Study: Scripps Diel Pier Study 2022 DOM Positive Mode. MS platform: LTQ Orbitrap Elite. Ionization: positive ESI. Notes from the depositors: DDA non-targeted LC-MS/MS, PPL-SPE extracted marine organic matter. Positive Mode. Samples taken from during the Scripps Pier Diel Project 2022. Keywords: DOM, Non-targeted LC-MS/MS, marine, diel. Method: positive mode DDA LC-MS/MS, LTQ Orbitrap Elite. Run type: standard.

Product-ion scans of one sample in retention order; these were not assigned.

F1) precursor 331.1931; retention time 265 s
53.903 : 100
59.904 : 83
71.056 : 86
77.946 : 86
84.022 : 79
95.043 : 100
98.101 : 79
116.060 : 86
125.884 : 88
165.012 : 99
201.911 : 99
226.939 : 98
252.273 : 94
329.039 : 98

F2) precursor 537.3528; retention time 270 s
156.101 : 100
266.174 : 4
346.237 : 16
364.247 : 10
475.352 : 23
519.343 : 18
537.358 : 59

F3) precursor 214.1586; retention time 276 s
194.060 : 1
214.158 : 100

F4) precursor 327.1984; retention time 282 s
141.036 : 34
171.047 : 17
173.063 : 20
201.163 : 13
209.098 : 10
215.180 : 10
235.151 : 16
239.110 : 11
241.125 : 24
249.166 : 20
277.162 : 31
295.173 : 15
309.187 : 45
327.203 : 100

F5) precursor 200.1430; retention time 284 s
177.070 : 2
200.143 : 100

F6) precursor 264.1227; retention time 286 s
204.101 : 100
232.096 : 4
264.120 : 92

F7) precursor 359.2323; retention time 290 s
53.907 : 1
61.929 : 1
161.097 : 1
205.133 : 3
218.051 : 1
248.088 : 1
248.166 : 1
299.104 : 1
320.094 : 1
341.224 : 2
359.236 : 100

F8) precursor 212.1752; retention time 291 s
140.061 : 6
168.056 : 15
187.053 : 7
192.056 : 53
196.051 : 4
200.061 : 14
212.174 : 100

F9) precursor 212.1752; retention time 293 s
140.061 : 10
152.142 : 4
163.054 : 4
168.057 : 24
170.153 : 8
184.075 : 5
187.053 : 16
188.061 : 4
192.056 : 100
195.044 : 5
196.051 : 7
200.062 : 30
212.174 : 99

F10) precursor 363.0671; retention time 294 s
325.183 : 100
331.128 : 72

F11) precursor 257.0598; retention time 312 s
140.016 : 99
142.031 : 78
158.026 : 34
168.011 : 34
197.095 : 40
197.133 : 28
211.071 : 100
213.029 : 33
229.064 : 32
233.038 : 30
237.028 : 31

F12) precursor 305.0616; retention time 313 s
161.130 : 23
217.087 : 9
231.102 : 12
245.080 : 13
245.119 : 22
257.205 : 26
264.231 : 100
273.124 : 32
275.194 : 13
277.123 : 28
277.157 : 11
278.210 : 49
287.136 : 11
296.198 : 28

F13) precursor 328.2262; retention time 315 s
229.181 : 30
328.225 : 100

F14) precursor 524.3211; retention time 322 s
67.013 : 54
105.983 : 37
165.069 : 76
168.087 : 39
196.038 : 43
198.088 : 39
201.087 : 41
312.240 : 40
334.165 : 59
340.211 : 64
485.929 : 43
492.172 : 100
492.294 : 47
506.204 : 92

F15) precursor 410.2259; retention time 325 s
133.100 : 1
154.086 : 1
159.116 : 1
164.106 : 1
208.132 : 1
310.173 : 1
372.251 : 2
373.255 : 1
410.228 : 100

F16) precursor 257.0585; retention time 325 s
140.016 : 100
142.032 : 80
158.026 : 31
197.095 : 31
211.071 : 96
213.028 : 29
229.062 : 37
233.039 : 35

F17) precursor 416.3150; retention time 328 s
160.111 : 1
176.106 : 1
186.126 : 2
212.143 : 1
214.158 : 1
215.165 : 1
226.158 : 3
330.240 : 1
380.294 : 1
398.303 : 2
416.317 : 100

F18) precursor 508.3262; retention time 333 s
110.096 : 10
434.324 : 13
472.303 : 9
490.315 : 76
508.330 : 100

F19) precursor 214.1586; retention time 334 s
214.077 : 1
214.122 : 1
214.128 : 1
214.159 : 100
214.184 : 1
214.196 : 1

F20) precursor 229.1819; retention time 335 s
201.151 : 1
214.158 : 11
229.180 : 100

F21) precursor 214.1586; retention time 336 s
213.033 : 1
213.070 : 74
213.128 : 1
213.147 : 3
214.076 : 49
214.121 : 4
214.158 : 100

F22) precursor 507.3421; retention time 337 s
114.091 : 2
130.086 : 3
172.097 : 3
178.122 : 3
196.133 : 4
268.190 : 2
318.241 : 3
336.252 : 4
412.282 : 3
430.294 : 5
448.305 : 3
471.320 : 4
489.331 : 25
507.344 : 100

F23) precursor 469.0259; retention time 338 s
52.032 : 51
63.084 : 33
94.934 : 33
190.123 : 100
191.126 : 98
194.783 : 33
220.955 : 36
232.170 : 60
285.263 : 33
293.964 : 46
316.218 : 35
441.416 : 35
451.301 : 33
456.004 : 53

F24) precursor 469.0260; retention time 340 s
52.030 : 41
52.032 : 41
142.087 : 26
147.040 : 25
149.934 : 34
156.102 : 40
190.123 : 49
220.955 : 46
268.088 : 35
313.083 : 47
376.080 : 29
437.165 : 24
450.115 : 100

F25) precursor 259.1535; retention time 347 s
125.096 : 100
215.043 : 76

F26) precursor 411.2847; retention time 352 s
393.274 : 19
411.286 : 100

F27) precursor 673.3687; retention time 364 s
75.041 : 3
176.106 : 33
177.109 : 11
206.117 : 6
234.112 : 6
281.126 : 3
321.209 : 3
396.883 : 3
555.174 : 3
580.733 : 3
585.350 : 27
586.358 : 15
587.356 : 20
673.365 : 100

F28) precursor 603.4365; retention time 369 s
65.047 : 2
67.048 : 6
264.231 : 12
336.253 : 2
503.344 : 3
553.325 : 5
567.414 : 5
585.349 : 3
585.424 : 47
603.435 : 100

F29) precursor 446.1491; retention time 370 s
228.137 : 4
256.168 : 3
284.163 : 3
320.140 : 4
340.130 : 7
374.195 : 10
376.106 : 10
410.171 : 71
446.146 : 100

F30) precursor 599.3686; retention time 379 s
469.340 : 14
470.344 : 1
510.317 : 1
581.356 : 1
599.367 : 100

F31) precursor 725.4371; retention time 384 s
86.950 : 5
95.057 : 5
103.859 : 4
135.080 : 16
222.149 : 4
263.989 : 4
323.707 : 4
342.223 : 6
535.494 : 4
556.743 : 5
689.419 : 9
707.427 : 13
709.457 : 4
725.439 : 100

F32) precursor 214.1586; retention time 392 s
214.076 : 2
214.122 : 1
214.129 : 2
214.159 : 100
214.195 : 1

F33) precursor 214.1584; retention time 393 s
214.076 : 2
214.122 : 1
214.133 : 2
214.158 : 100

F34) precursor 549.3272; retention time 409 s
505.340 : 100
549.329 : 16

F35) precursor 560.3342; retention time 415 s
541.362 : 100
542.366 : 38
543.370 : 7

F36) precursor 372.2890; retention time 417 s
371.193 : 2
371.218 : 2
371.236 : 2
371.277 : 79
372.096 : 1
372.202 : 2
372.229 : 3
372.247 : 2
372.287 : 100

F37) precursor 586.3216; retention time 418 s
65.039 : 32
65.042 : 36
196.133 : 41
198.832 : 27
318.243 : 40
450.303 : 53
467.328 : 69
485.337 : 100
487.301 : 26
535.318 : 72
535.387 : 39
553.219 : 30
553.329 : 86
567.349 : 58

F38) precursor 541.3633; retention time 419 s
91.031 : 5
119.893 : 5
144.971 : 5
150.009 : 5
156.071 : 5
202.977 : 5
219.180 : 5
314.126 : 5
321.088 : 5
368.051 : 5
523.354 : 15
524.355 : 18
525.357 : 100
541.361 : 89

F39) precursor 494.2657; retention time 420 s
54.924 : 12
96.080 : 100
119.035 : 5
190.121 : 6
200.127 : 22
352.300 : 8
376.281 : 5
378.278 : 20
396.290 : 35
450.338 : 8
462.331 : 5
466.331 : 8
476.255 : 6
476.311 : 12

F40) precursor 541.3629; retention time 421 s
64.074 : 2
75.906 : 2
92.937 : 2
105.080 : 2
105.888 : 2
152.860 : 2
183.037 : 2
202.082 : 2
241.888 : 2
505.101 : 2
523.348 : 9
524.355 : 8
525.359 : 29
541.362 : 100

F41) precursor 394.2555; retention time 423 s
170.117 : 5
197.132 : 4
215.141 : 4
243.138 : 5
261.147 : 15
265.179 : 30
293.174 : 100
320.134 : 14
383.999 : 7

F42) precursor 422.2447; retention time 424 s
75.072 : 6
75.075 : 6
109.034 : 7
145.996 : 6
192.125 : 7
216.862 : 6
261.746 : 6
262.915 : 6
300.363 : 6
316.733 : 7
354.246 : 7
363.009 : 7
384.921 : 7
390.218 : 100

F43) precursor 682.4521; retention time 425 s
102.054 : 44
107.085 : 5
121.101 : 7
155.106 : 11
167.105 : 7
175.147 : 10
185.117 : 5
211.132 : 7
211.169 : 7
280.190 : 5
312.216 : 25
650.428 : 6
664.440 : 21
682.458 : 100

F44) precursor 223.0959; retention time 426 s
165.069 : 4
169.064 : 8
179.049 : 9
187.054 : 11
189.069 : 16
193.064 : 27
198.046 : 9
199.054 : 9
203.049 : 48
211.054 : 19
213.069 : 11
216.055 : 4
217.064 : 100
221.060 : 9

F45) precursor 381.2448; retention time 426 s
95.084 : 5
121.101 : 9
124.966 : 5
157.958 : 5
169.069 : 6
177.127 : 9
177.199 : 5
205.159 : 6
210.773 : 5
240.146 : 5
262.052 : 6
315.233 : 7
326.293 : 8
381.247 : 100

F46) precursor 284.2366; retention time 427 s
225.127 : 1
284.237 : 100

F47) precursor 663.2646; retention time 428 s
192.137 : 32
193.141 : 10
214.157 : 5
229.181 : 5
491.361 : 100
619.273 : 62

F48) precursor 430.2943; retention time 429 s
95.049 : 9
96.080 : 53
109.064 : 8
109.101 : 5
112.075 : 39
121.064 : 8
121.101 : 5
124.076 : 4
126.091 : 9
135.080 : 5
142.086 : 5
302.250 : 4
412.284 : 6
430.290 : 100

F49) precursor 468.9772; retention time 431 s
169.013 : 6
174.067 : 12
175.075 : 5
176.078 : 1
186.015 : 2
300.971 : 1
324.062 : 1
326.951 : 1
342.072 : 1
468.977 : 100

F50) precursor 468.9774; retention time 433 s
169.013 : 5
170.016 : 1
174.067 : 11
175.075 : 5
176.079 : 1
186.016 : 2
300.970 : 1
326.950 : 1
342.072 : 1
468.977 : 100

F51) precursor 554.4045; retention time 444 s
156.101 : 7
238.180 : 4
240.158 : 2
266.211 : 3
284.222 : 4
294.206 : 3
312.215 : 22
444.348 : 3
462.356 : 9
480.367 : 10
500.372 : 4
518.382 : 29
536.393 : 45
554.409 : 100

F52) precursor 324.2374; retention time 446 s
85.064 : 25
246.118 : 18
250.144 : 29
260.127 : 51
287.997 : 41
289.001 : 19
292.119 : 28
292.153 : 100
292.190 : 30
296.172 : 28
301.005 : 37
306.207 : 19
306.241 : 47
322.072 : 21

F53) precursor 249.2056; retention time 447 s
175.111 : 30
189.090 : 62
189.128 : 30
193.101 : 23
207.117 : 42
217.085 : 47
221.096 : 65
221.133 : 57
224.062 : 24
229.064 : 100
231.139 : 25
234.104 : 32
234.139 : 32
243.080 : 93

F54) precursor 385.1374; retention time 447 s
115.052 : 33
115.060 : 100
116.063 : 6
117.056 : 5
129.075 : 8
133.103 : 7
141.076 : 11
147.119 : 4
159.119 : 4
173.132 : 8
175.147 : 10
303.213 : 16
385.134 : 44

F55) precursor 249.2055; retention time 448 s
175.076 : 25
175.111 : 45
189.091 : 62
189.127 : 38
207.116 : 32
217.085 : 33
221.097 : 62
221.132 : 50
224.061 : 27
229.064 : 96
234.103 : 54
234.140 : 26
237.069 : 29
243.080 : 100

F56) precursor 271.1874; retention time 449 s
183.116 : 1
197.095 : 1
197.132 : 1
211.075 : 1
211.111 : 2
211.148 : 1
225.127 : 1
229.122 : 1
240.232 : 15
243.098 : 1
243.137 : 1
253.158 : 1
254.247 : 2
271.188 : 100

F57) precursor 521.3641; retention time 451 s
53.042 : 5
475.367 : 6
476.370 : 11
477.373 : 100
521.365 : 29

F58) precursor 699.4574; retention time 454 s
69.031 : 2
87.958 : 2
120.063 : 2
208.052 : 2
237.879 : 2
305.988 : 2
495.427 : 2
503.351 : 4
613.503 : 2
620.646 : 2
629.413 : 11
681.448 : 8
682.454 : 4
699.456 : 100

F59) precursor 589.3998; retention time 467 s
85.985 : 1
107.134 : 1
248.307 : 1
280.919 : 1
364.779 : 1
372.354 : 1
453.871 : 1
483.789 : 1
572.394 : 7
573.396 : 4
589.398 : 100

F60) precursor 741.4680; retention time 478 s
103.871 : 4
106.946 : 4
143.964 : 4
153.802 : 5
193.185 : 4
245.213 : 4
296.764 : 4
313.070 : 4
574.519 : 5
657.576 : 4
681.453 : 13
682.456 : 11
694.671 : 5
741.465 : 100

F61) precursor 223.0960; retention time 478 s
169.065 : 12
179.048 : 7
187.053 : 11
189.069 : 17
193.064 : 23
195.079 : 8
195.117 : 8
198.046 : 8
199.053 : 9
203.049 : 47
211.054 : 19
213.070 : 12
217.064 : 100
221.059 : 8

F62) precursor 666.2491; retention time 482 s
538.336 : 100

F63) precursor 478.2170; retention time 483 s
112.107 : 45
112.115 : 100
238.215 : 12
332.293 : 7
350.304 : 74
460.355 : 5

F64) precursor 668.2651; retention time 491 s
60.039 : 5
540.351 : 100
541.354 : 7

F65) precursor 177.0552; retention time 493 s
149.096 : 100

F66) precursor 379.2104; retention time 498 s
149.095 : 14
259.130 : 16
269.152 : 14
273.110 : 21
287.128 : 16
287.163 : 20
301.142 : 14
301.179 : 29
311.164 : 22
319.155 : 16
329.173 : 72
347.148 : 19
347.183 : 96
361.201 : 100

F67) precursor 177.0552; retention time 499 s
149.095 : 100

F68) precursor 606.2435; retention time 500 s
229.182 : 8
230.184 : 1
256.205 : 4
257.209 : 1
434.340 : 2
435.346 : 1
478.330 : 20
479.334 : 7
556.388 : 2
562.253 : 1
573.397 : 1
574.399 : 12
575.402 : 2
606.241 : 100

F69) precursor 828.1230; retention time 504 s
346.185 : 6
466.278 : 9
536.320 : 100
537.323 : 12
538.335 : 31
572.296 : 5
664.232 : 6
700.207 : 5

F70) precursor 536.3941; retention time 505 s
482.362 : 13
500.372 : 63
518.383 : 80
536.397 : 100

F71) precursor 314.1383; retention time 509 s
286.108 : 100

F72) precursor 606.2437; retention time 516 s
229.182 : 12
230.185 : 4
256.205 : 10
257.209 : 4
352.298 : 2
434.340 : 2
435.344 : 2
464.315 : 1
478.330 : 3
479.336 : 6
480.341 : 2
562.252 : 4
563.256 : 3
606.242 : 100

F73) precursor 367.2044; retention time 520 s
366.098 : 1
367.055 : 1
367.122 : 2
367.147 : 1
367.163 : 3
367.207 : 100
367.246 : 46

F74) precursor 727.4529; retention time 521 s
387.265 : 5
405.274 : 7
530.348 : 18
531.349 : 13
659.411 : 9
677.412 : 27
678.426 : 7
695.425 : 100
696.425 : 21

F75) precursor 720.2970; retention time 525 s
62.005 : 4
70.977 : 6
119.134 : 5
156.887 : 6
173.932 : 6
287.087 : 5
316.829 : 5
321.381 : 6
361.218 : 5
490.001 : 6
592.382 : 100
593.467 : 5
650.706 : 8
703.933 : 5

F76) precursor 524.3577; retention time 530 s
119.085 : 1
161.132 : 1
333.242 : 1
361.237 : 1
524.357 : 100

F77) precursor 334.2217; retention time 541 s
260.135 : 5
296.330 : 100
298.339 : 6
302.183 : 9
316.196 : 6

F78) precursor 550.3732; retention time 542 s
93.069 : 1
103.038 : 1
119.085 : 1
131.085 : 1
550.372 : 100

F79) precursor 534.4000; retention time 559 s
227.236 : 1
534.398 : 100

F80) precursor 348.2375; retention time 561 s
61.963 : 32
89.954 : 34
172.887 : 33
184.914 : 33
288.202 : 35
288.234 : 31
302.186 : 31
316.162 : 32
316.195 : 87
330.215 : 56
331.052 : 70
333.031 : 100
335.999 : 37
346.000 : 34

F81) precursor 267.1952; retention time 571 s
57.070 : 24
165.127 : 26
167.106 : 14
193.122 : 12
193.158 : 15
207.174 : 11
211.132 : 46
221.189 : 16
225.128 : 11
235.132 : 12
235.169 : 19
239.143 : 12
249.184 : 67
267.196 : 100

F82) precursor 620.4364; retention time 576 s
89.059 : 11
121.957 : 8
133.085 : 13
144.188 : 6
213.042 : 6
259.259 : 7
277.216 : 20
398.368 : 6
410.462 : 6
484.530 : 6
535.070 : 7
586.394 : 6
602.283 : 7
620.439 : 100

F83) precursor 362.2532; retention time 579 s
184.089 : 100

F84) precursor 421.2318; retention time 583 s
146.981 : 32
203.044 : 10
221.054 : 16
321.142 : 73
421.228 : 100

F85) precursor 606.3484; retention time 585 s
87.105 : 36
116.024 : 41
123.870 : 36
127.130 : 40
161.080 : 36
198.208 : 40
209.988 : 38
226.835 : 34
287.917 : 38
333.717 : 36
387.202 : 71
414.285 : 39
429.247 : 100
487.385 : 62

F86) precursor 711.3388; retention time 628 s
79.037 : 5
638.307 : 1
652.319 : 1
711.336 : 100

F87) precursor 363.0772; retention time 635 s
89.059 : 1
348.053 : 1
363.076 : 100

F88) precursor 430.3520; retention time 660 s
53.052 : 26
91.057 : 33
100.001 : 33
103.913 : 28
111.863 : 35
127.132 : 32
127.950 : 34
162.135 : 32
243.742 : 30
257.996 : 30
277.784 : 32
279.887 : 28
360.029 : 100
398.313 : 50

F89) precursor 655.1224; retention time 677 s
91.057 : 68
114.073 : 20
149.044 : 21
167.055 : 100
168.055 : 15
169.051 : 15
239.094 : 43
241.091 : 18
299.060 : 32
301.058 : 24
344.975 : 17
346.973 : 22
462.948 : 23
480.958 : 34

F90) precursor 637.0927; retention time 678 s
91.057 : 55
114.073 : 23
149.045 : 21
167.055 : 100
221.085 : 15
239.094 : 79
299.061 : 60
344.976 : 33
359.032 : 19
415.039 : 21
460.950 : 34
475.003 : 11
478.959 : 49
516.795 : 9

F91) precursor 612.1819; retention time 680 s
91.057 : 44
167.055 : 35
239.094 : 60
240.095 : 19
241.091 : 28
285.008 : 17
299.060 : 40
300.061 : 19
301.058 : 35
355.069 : 62
356.069 : 38
357.067 : 100
375.077 : 26
420.992 : 20
